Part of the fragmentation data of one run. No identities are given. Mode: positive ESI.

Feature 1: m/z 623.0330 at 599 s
mass/charge  I (%)
=========================
269.935      6
289.942      10
291.936      6
309.950      5
329.957      5
331.951      11
333.948      5
351.961      11
353.952      6
391.973      5
393.970      25
413.977      16
415.973      16
455.987      20
457.979      5
475.994      23
477.989      34
494.006      5
540.005      100
541.008      12
558.016      36
623.032      99

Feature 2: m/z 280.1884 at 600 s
mass/charge  I (%)
=========================
97.078       57
121.104      67
137.105      66
149.986      52
155.071      88
161.022      53
163.121      61
167.156      46
178.060      60
187.048      50
195.191      74
203.142      60
205.984      71
217.076      50
219.051      49
224.118      46
234.130      52
252.092      100
268.980      48

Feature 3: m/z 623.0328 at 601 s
mass/charge  I (%)
=========================
125.992      4
168.003      5
287.952      5
289.942      7
290.926      5
291.939      6
331.956      10
333.948      5
351.958      8
353.956      6
393.971      24
395.965      4
413.977      13
415.971      10
455.987      21
457.983      6
475.995      23
477.990      35
540.005      95
541.007      11
558.017      32
623.032      100

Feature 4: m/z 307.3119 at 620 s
mass/charge  I (%)
=========================
130.059      3
145.099      2
158.065      3
163.006      2
174.097      5
187.076      3
193.095      2
193.135      3
206.089      2
207.108      2
215.067      2
221.120      3
224.193      2
226.149      2
249.065      2
251.170      2
252.113      3
261.190      3
279.163      3
305.154      5
305.309      3
307.311      100

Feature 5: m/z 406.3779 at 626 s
mass/charge  I (%)
=========================
97.075       15
98.083       6
167.068      6
171.014      21
175.016      31
177.025      5
199.069      5
225.044      5
231.079      12
275.070      12
299.060      10
305.171      5
310.313      70
311.308      17
331.131      100
332.132      13
333.280      6
377.160      5
387.196      7
389.272      5
404.296      6
406.382      12

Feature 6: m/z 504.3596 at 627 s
mass/charge  I (%)
=========================
107.087      6
133.063      6
137.094      5
139.090      5
149.135      7
152.056      100
153.041      25
154.028      9
159.118      5
175.023      5
183.101      5
253.192      6
262.087      5
285.172      6
319.066      6
343.806      6
387.190      5
461.282      6
471.022      4
485.328      5
486.346      44
487.344      27

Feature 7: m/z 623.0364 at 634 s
mass/charge  I (%)
=========================
287.946      4
289.943      6
291.941      4
329.957      4
331.954      9
351.962      8
352.946      5
373.961      6
393.971      20
413.978      13
415.972      15
437.191      5
455.988      17
457.982      9
475.994      22
477.988      31
478.988      4
540.005      79
541.006      8
558.016      27
602.023      4
623.031      100

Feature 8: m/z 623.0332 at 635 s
mass/charge  I (%)
=========================
125.991      4
274.934      4
287.947      5
289.942      8
290.929      5
331.956      13
333.945      6
349.959      5
351.960      9
353.958      5
373.965      8
393.970      25
413.978      15
415.973      10
455.985      20
457.984      4
475.991      22
477.990      38
540.007      94
541.008      13
558.018      39
623.032      100

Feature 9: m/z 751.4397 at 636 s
mass/charge  I (%)
=========================
335.223      6
337.231      4
437.194      100
438.196      23
439.197      3
749.263      16

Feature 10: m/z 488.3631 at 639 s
mass/charge  I (%)
=========================
95.087       3
97.062       4
97.104       5
107.085      4
110.034      3
111.117      4
123.119      7
136.061      100
137.045      99
138.054      6
149.130      5
163.150      3
217.206      3
226.213      4
246.166      3
299.273      4
317.275      4
335.296      19
336.301      3
352.323      8
444.345      4
470.349      4

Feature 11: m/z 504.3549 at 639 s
mass/charge  I (%)
=========================
108.090      7
123.112      6
149.137      8
150.138      7
152.056      9
153.041      100
154.025      6
178.002      7
263.165      8
268.222      6
299.274      10
317.289      7
335.291      45
336.903      6
339.791      7
352.324      12
365.049      7
437.187      9
461.267      7
485.314      7
487.322      8
502.267      9

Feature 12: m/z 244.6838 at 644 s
mass/charge  I (%)
=========================
98.061       9
107.090      6
110.038      8
110.102      6
111.045      7
121.099      15
124.087      7
125.097      11
128.106      7
136.063      12
136.990      7
137.045      100
156.135      16
158.083      6
164.159      7
165.160      6
167.145      9
179.142      8
181.090      6
187.095      7
205.119      6
216.028      7

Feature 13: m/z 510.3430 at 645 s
mass/charge  I (%)
=========================
123.042      3
132.987      3
139.077      3
141.099      3
157.008      3
159.028      14
179.104      5
202.070      3
282.260      3
305.165      5
316.922      3
333.089      3
350.178      4
374.311      6
375.301      3
380.150      3
399.162      3
437.052      3
447.290      3
462.298      3
507.271      3
510.343      100

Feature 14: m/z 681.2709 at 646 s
mass/charge  I (%)
=========================
307.111      5
345.161      5
362.144      5
365.247      6
367.185      6
395.225      5
400.825      6
402.142      9
436.326      8
437.194      33
438.192      15
452.213      5
497.678      5
528.343      5
545.269      9
591.276      21
592.272      8
612.321      5
635.271      7
679.290      6
679.454      6
681.271      100

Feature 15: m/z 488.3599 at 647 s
mass/charge  I (%)
=========================
105.068      2
119.085      2
136.060      4
137.046      100
138.047      7
212.168      2
317.286      2
335.291      3
443.331      3
444.357      3
471.334      54
472.336      16
473.335      2
488.361      9

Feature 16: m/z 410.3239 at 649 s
mass/charge  I (%)
=========================
95.088       4
116.989      6
158.979      5
161.127      5
166.124      5
171.016      6
173.010      16
174.971      9
175.010      5
197.078      6
209.082      5
246.129      5
263.218      4
305.278      5
333.276      9
348.167      5
364.251      6
373.182      6
407.270      5
408.272      14
408.307      27
410.326      100

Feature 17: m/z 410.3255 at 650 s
mass/charge  I (%)
=========================
151.912      6
156.018      8
171.013      6
172.025      4
173.011      6
175.030      4
182.090      4
212.015      4
217.015      5
226.039      5
255.070      4
273.060      4
279.165      4
303.039      5
305.166      4
313.250      4
333.274      6
334.297      4
364.161      4
392.043      5
393.322      4
410.324      100

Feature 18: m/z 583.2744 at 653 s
mass/charge  I (%)
=========================
121.098      9
142.123      8
151.147      7
157.132      7
159.081      7
177.094      7
185.022      9
195.140      8
199.169      11
223.126      7
290.927      7
297.162      7
337.165      6
337.239      13
337.267      8
338.878      7
359.227      7
393.308      6
401.722      10
414.306      8
558.045      8
583.277      100

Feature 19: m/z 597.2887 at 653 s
mass/charge  I (%)
=========================
165.086      6
191.147      6
220.142      7
237.099      7
263.195      11
283.110      20
284.169      6
304.169      6
310.310      8
323.304      6
337.152      9
337.173      9
338.242      6
349.215      7
397.393      8
423.209      7
483.218      37
484.227      7
524.822      6
537.257      19
538.278      8
597.291      100

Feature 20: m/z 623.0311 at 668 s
mass/charge  I (%)
=========================
204.971      5
247.932      5
287.948      4
289.944      10
290.923      4
309.948      6
311.950      5
331.953      15
351.961      12
391.978      4
393.972      20
395.966      5
413.977      14
415.973      19
455.991      22
457.978      5
475.993      21
477.987      45
540.007      100
541.010      7
558.016      27
623.032      89

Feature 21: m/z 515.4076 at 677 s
mass/charge  I (%)
=========================
121.104      2
164.093      100
165.095      9
166.104      2
256.268      2
283.265      4
335.285      3
352.316      2
515.408      26

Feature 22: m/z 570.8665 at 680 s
mass/charge  I (%)
=========================
121.062      18
124.080      19
133.084      53
136.063      23
147.077      26
163.109      29
177.116      46
181.081      24
196.108      20
221.137      42
222.137      19
247.202      100
248.206      23
285.188      19
287.241      18
291.232      48
301.139      23
313.231      22
315.183      22
451.228      38
497.248      19
568.204      26

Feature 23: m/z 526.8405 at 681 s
mass/charge  I (%)
=========================
109.063      31
121.065      44
133.084      80
163.111      21
165.091      44
177.111      34
197.117      20
201.029      23
209.117      33
221.134      27
223.091      19
247.206      100
248.208      46
255.168      26
283.172      24
291.232      34
399.792      19
407.198      51
415.325      21
451.234      23
495.258      20
525.279      21

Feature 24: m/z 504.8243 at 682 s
mass/charge  I (%)
=========================
121.065      63
133.088      55
147.079      47
163.118      26
177.112      100
179.104      36
191.140      25
209.118      33
221.133      39
247.206      99
248.212      52
291.237      29
363.179      28
407.203      30
457.250      26
461.275      97
485.315      32
486.314      33
495.258      47
496.258      27
502.276      37
503.323      42

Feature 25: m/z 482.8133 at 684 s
mass/charge  I (%)
=========================
133.083      26
164.084      20
165.089      23
209.125      20
223.071      29
224.065      22
225.043      28
225.134      21
237.108      20
246.082      27
247.207      92
283.174      30
299.059      43
301.068      40
305.157      30
346.276      22
350.242      21
353.235      28
407.205      31
451.226      100
480.259      24
481.291      72

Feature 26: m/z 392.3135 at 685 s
mass/charge  I (%)
=========================
97.104       2
123.121      2
161.131      2
199.113      2
207.104      2
225.042      2
226.043      2
236.162      21
237.107      2
237.165      5
249.222      2
250.177      16
251.182      4
264.195      7
265.195      3
277.220      2
291.119      2
311.201      2
333.195      2
359.216      2
390.294      13
392.313      100

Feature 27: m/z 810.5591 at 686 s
mass/charge  I (%)
=========================
131.070      10
133.086      44
134.088      10
167.107      12
177.113      35
211.139      10
219.123      9
221.139      15
235.133      9
247.205      100
248.207      12
273.218      21
291.232      95
292.231      12
335.256      28
392.308      16
394.333      13
443.244      9
793.531      25
794.538      13
795.533      9
810.554      63

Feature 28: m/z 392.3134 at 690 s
mass/charge  I (%)
=========================
95.090       1
107.088      2
135.085      1
137.096      1
149.020      2
163.107      2
180.977      1
208.158      1
227.202      1
228.084      1
250.181      3
255.210      2
263.116      1
273.206      1
319.198      1
330.984      1
341.955      1
375.298      1
377.325      1
389.260      2
390.294      14
392.313      100

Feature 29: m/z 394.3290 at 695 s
mass/charge  I (%)
=========================
100.077      1
149.027      1
236.164      2
237.126      1
266.169      1
291.167      1
360.286      1
377.261      1
391.304      1
392.311      17
394.328      100

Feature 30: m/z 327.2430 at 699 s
mass/charge  I (%)
=========================
95.015       9
97.073       8
98.105       8
111.042      7
111.081      6
113.065      7
118.072      7
123.041      6
133.033      8
189.092      8
192.038      8
193.124      8
199.143      7
209.169      6
234.191      8
241.127      7
253.141      7
279.166      7
285.159      7
294.250      8
308.339      9
325.210      100

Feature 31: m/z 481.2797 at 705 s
mass/charge  I (%)
=========================
107.085      25
117.072      25
121.065      29
136.043      24
137.099      26
141.092      26
149.024      25
149.048      34
157.103      24
183.067      33
217.078      29
222.120      23
223.068      66
223.093      32
225.041      65
256.303      27
299.059      100
299.215      26
300.069      43
426.103      23
478.338      25
479.281      34

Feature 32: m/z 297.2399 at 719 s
mass/charge  I (%)
=========================
126.078      4
137.107      4
139.114      5
145.077      6
161.134      4
171.013      4
173.136      5
174.098      4
176.136      3
179.066      3
194.138      4
196.101      4
198.082      3
199.111      5
213.111      7
225.046      5
228.137      18
233.021      5
252.161      5
254.283      4
280.173      4
297.239      100

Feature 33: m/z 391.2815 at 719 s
mass/charge  I (%)
=========================
101.074      3
109.062      3
119.086      2
120.079      2
133.099      4
139.044      3
167.032      2
193.225      3
198.065      2
203.086      2
207.218      2
216.104      3
237.066      2
248.204      3
289.179      2
323.190      3
351.054      3
355.294      4
373.217      3
389.250      5
389.296      2
391.280      100

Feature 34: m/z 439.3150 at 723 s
mass/charge  I (%)
=========================
164.106      15
182.156      20
196.167      13
210.181      19
221.178      12
222.186      12
236.199      35
264.196      25
274.215      12
278.211      46
279.215      12
280.192      19
291.245      15
292.226      28
295.235      20
349.317      17
376.320      100
377.319      30
402.342      38
419.361      51
420.360      17
437.375      33

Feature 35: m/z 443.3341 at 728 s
mass/charge  I (%)
=========================
135.117      2
157.082      3
164.154      3
165.165      3
201.117      2
206.085      2
237.109      2
243.091      2
251.123      3
298.166      4
301.149      3
328.096      3
376.318      4
377.319      3
383.175      3
387.304      2
440.282      2
440.331      2
441.204      3
441.309      2
441.345      2
443.335      100

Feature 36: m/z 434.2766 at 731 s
mass/charge  I (%)
=========================
107.092      5
137.068      6
144.102      5
174.979      8
181.079      4
182.129      4
197.037      7
205.088      6
206.117      6
261.263      5
374.306      21
376.318      100
377.320      16
388.188      7
391.217      4
393.362      5
416.366      10
420.359      5
431.347      6
432.209      5
432.255      7
432.343      6

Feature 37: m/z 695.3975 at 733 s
mass/charge  I (%)
=========================
111.046      13
165.114      6
201.111      7
209.077      7
293.176      7
328.265      6
341.150      7
342.194      15
362.304      6
369.152      16
374.304      31
375.305      9
376.317      30
377.322      11
393.289      6
409.179      14
495.291      27
535.327      8
536.332      9
693.362      7
693.442      12
695.399      100

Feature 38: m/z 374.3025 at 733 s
mass/charge  I (%)
=========================
99.043       1
105.073      1
123.114      1
155.117      1
165.189      1
173.130      1
178.103      1
206.115      1
210.992      1
211.202      1
221.020      1
223.097      1
272.204      1
273.206      1
277.163      1
288.224      1
372.285      2
374.301      100

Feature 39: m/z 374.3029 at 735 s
mass/charge  I (%)
=========================
105.037      2
107.083      1
123.081      1
139.109      1
152.104      1
167.117      1
183.102      1
193.123      1
201.074      1
228.997      1
229.019      1
233.150      1
265.253      1
271.105      1
271.202      1
288.261      1
317.202      3
326.332      1
328.273      1
356.326      1
372.274      1
374.302      100

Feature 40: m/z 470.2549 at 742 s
mass/charge  I (%)
=========================
125.096      3
143.108      5
151.148      4
179.134      5
193.082      5
194.094      5
207.098      3
211.211      3
219.100      3
223.090      3
237.118      3
242.159      3
275.186      3
307.266      3
350.337      3
353.152      3
376.319      100
377.320      24
393.225      3
412.247      3
414.293      6
467.219      3

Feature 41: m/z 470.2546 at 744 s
mass/charge  I (%)
=========================
111.040      5
141.091      5
151.143      5
153.126      7
165.165      5
169.131      6
187.139      5
191.155      15
209.078      10
221.185      5
223.091      12
240.192      6
263.058      8
267.208      5
281.119      7
376.321      100
377.325      23
381.189      5
407.196      5
413.304      11
433.177      5
467.362      5

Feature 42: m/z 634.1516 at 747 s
mass/charge  I (%)
=========================
223.061      24
224.063      30
225.057      21
226.054      22
268.994      14
285.012      17
286.010      19
287.005      35
288.009      22
300.061      25
301.058      42
302.058      18
303.055      16
305.020      13
355.069      25
356.069      39
357.068      46
358.068      74
359.065      30
373.103      18
374.092      15
634.151      100

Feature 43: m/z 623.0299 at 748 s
mass/charge  I (%)
=========================
204.976      7
245.934      6
291.941      9
310.307      7
329.955      10
331.950      22
350.305      7
351.965      7
353.953      8
393.974      15
413.975      10
415.970      23
455.988      38
457.984      6
475.994      19
477.990      31
540.009      98
541.013      19
558.015      34
559.022      8
621.291      6
623.034      100

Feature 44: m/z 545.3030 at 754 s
mass/charge  I (%)
=========================
95.090       6
107.091      4
109.106      5
123.041      6
123.119      6
124.090      5
137.057      6
144.094      5
153.050      8
169.088      6
181.084      6
193.015      10
237.118      5
251.089      5
305.134      14
310.190      5
341.172      5
475.255      5
501.232      5
543.282      6
543.448      7
545.302      100

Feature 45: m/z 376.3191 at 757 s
mass/charge  I (%)
=========================
107.049      7
111.044      8
119.086      6
162.035      7
165.128      7
195.066      7
203.031      5
205.081      5
231.136      5
235.094      7
239.102      5
285.276      6
357.206      6
358.279      5
359.300      10
374.306      16
376.320      100

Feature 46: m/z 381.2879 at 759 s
mass/charge  I (%)
=========================
112.075      14
126.090      18
157.134      14
179.139      7
180.103      16
206.080      16
225.162      11
234.112      19
236.127      15
237.108      14
237.133      8
263.146      8
267.112      8
279.171      8
291.171      27
292.177      13
334.213      8
336.227      69
337.229      7
379.194      10
379.273      8
381.284      100

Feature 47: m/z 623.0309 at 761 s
mass/charge  I (%)
=========================
243.937      5
289.941      6
309.952      6
331.954      10
351.959      7
373.964      7
393.972      19
413.981      11
414.963      6
415.969      9
455.988      12
457.976      8
475.994      15
477.989      30
539.943      6
540.004      70
540.999      12
558.014      39
620.375      7
621.374      6
621.444      6
623.033      100

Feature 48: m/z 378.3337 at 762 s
mass/charge  I (%)
=========================
150.109      3
178.081      4
186.101      3
206.120      4
209.081      3
213.109      4
234.110      4
235.146      3
245.149      3
250.137      3
263.143      3
263.256      3
265.154      3
279.167      5
291.170      16
319.299      4
321.243      4
330.213      3
331.169      3
336.227      9
376.320      22
378.333      100

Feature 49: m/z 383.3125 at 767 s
mass/charge  I (%)
=========================
123.044      6
126.092      15
161.057      5
182.117      6
192.100      4
218.172      4
227.171      6
234.113      6
236.136      7
237.113      6
279.171      16
291.168      31
292.173      10
293.166      5
309.203      5
322.220      5
336.131      5
336.228      26
364.206      5
381.249      10
381.287      64
383.315      100

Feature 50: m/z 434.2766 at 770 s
mass/charge  I (%)
=========================
95.089       8
112.075      7
115.961      7
147.061      7
169.085      9
175.037      5
195.217      6
209.082      6
234.185      6
237.071      7
282.078      6
343.189      6
351.219      7
373.206      10
376.319      100
377.322      50
379.335      6
390.180      5
390.205      8
390.242      11
431.345      8
432.255      6

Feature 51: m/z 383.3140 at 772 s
mass/charge  I (%)
=========================
111.985      7
112.077      12
119.089      8
126.091      8
180.106      12
197.084      7
207.124      10
225.156      9
234.112      11
235.123      8
236.122      7
273.165      12
279.178      16
291.170      35
292.173      21
295.207      7
309.128      7
318.192      7
336.228      33
337.233      22
381.287      57
383.311      100

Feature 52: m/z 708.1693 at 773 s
mass/charge  I (%)
=========================
167.055      14
223.064      19
224.066      28
225.057      24
285.016      19
286.012      18
287.010      16
299.065      27
300.065      25
301.060      42
355.069      30
356.072      50
357.069      64
358.068      31
359.025      20
359.060      29
360.030      23
361.026      23
362.024      25
373.103      18
432.088      16
708.173      100

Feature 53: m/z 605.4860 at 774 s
mass/charge  I (%)
=========================
108.055      3
165.091      5
204.990      3
232.743      3
252.158      28
253.138      7
253.162      4
266.113      3
307.187      3
324.213      3
327.225      13
365.193      4
376.317      68
377.324      14
461.354      5
517.418      3
557.507      3
602.484      3
602.532      8
603.434      6
603.504      5
605.486      100

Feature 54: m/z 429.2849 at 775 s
mass/charge  I (%)
=========================
118.088      8
124.044      6
136.065      6
137.073      5
180.101      5
181.086      5
237.112      5
245.110      5
277.182      6
301.134      5
310.311      6
325.341      7
337.186      6
337.249      5
341.232      6
343.159      6
357.202      5
360.257      6
381.286      6
427.120      6
427.236      7
427.339      100

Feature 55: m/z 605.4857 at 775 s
mass/charge  I (%)
=========================
95.087       4
153.052      4
181.082      4
181.164      4
218.067      3
220.122      3
252.157      19
253.155      4
327.225      9
333.171      3
374.304      6
376.318      32
377.327      7
447.216      4
475.227      4
543.332      4
544.437      3
602.547      8
603.364      4
603.416      6
603.453      7
605.485      100

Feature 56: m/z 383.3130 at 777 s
mass/charge  I (%)
=========================
178.087      7
180.104      21
205.129      5
209.077      14
211.109      5
234.113      25
237.110      5
253.116      5
279.173      11
291.169      16
291.344      5
293.174      5
322.232      5
336.176      5
336.225      21
337.178      6
363.300      5
364.232      7
366.239      4
381.195      5
381.282      29
383.312      100

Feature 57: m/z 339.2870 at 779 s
mass/charge  I (%)
=========================
99.041       8
123.104      6
156.079      6
163.071      6
166.015      8
180.102      7
189.133      6
193.089      6
209.077      13
219.137      6
231.164      6
233.078      7
235.140      8
253.193      8
267.127      6
268.144      7
292.156      14
293.186      25
294.182      9
323.198      6
337.154      8
339.288      100

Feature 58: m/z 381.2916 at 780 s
mass/charge  I (%)
=========================
112.077      10
157.070      6
166.086      7
169.104      6
178.090      7
180.104      14
182.112      6
225.162      7
233.172      6
234.109      28
237.102      6
263.179      7
275.195      6
279.170      13
291.172      38
292.176      13
322.207      8
336.227      66
337.229      17
338.236      8
379.214      11
381.286      100

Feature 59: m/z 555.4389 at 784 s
mass/charge  I (%)
=========================
136.063      100
136.132      7
137.065      7
151.153      8
165.119      8
204.125      22
206.104      7
237.113      9
251.036      6
285.020      6
299.074      8
305.015      6
335.288      16
336.291      6
355.064      14
356.076      7
368.193      6
487.373      33
488.383      29
551.634      7
553.850      9
555.438      23

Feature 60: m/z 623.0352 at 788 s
mass/charge  I (%)
=========================
136.089      10
204.977      9
269.936      10
289.945      8
331.950      8
349.157      8
352.941      12
373.963      15
389.276      10
393.969      15
413.984      14
415.972      16
433.252      9
455.994      18
457.975      8
475.998      20
477.988      24
540.004      68
541.013      23
558.018      25
621.400      11
623.032      100

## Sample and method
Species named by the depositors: Colostethus panamansis
MS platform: maXis
Extract: ethyl acetate
Setting: ventral skin
Medium: R2A broth
Dataset: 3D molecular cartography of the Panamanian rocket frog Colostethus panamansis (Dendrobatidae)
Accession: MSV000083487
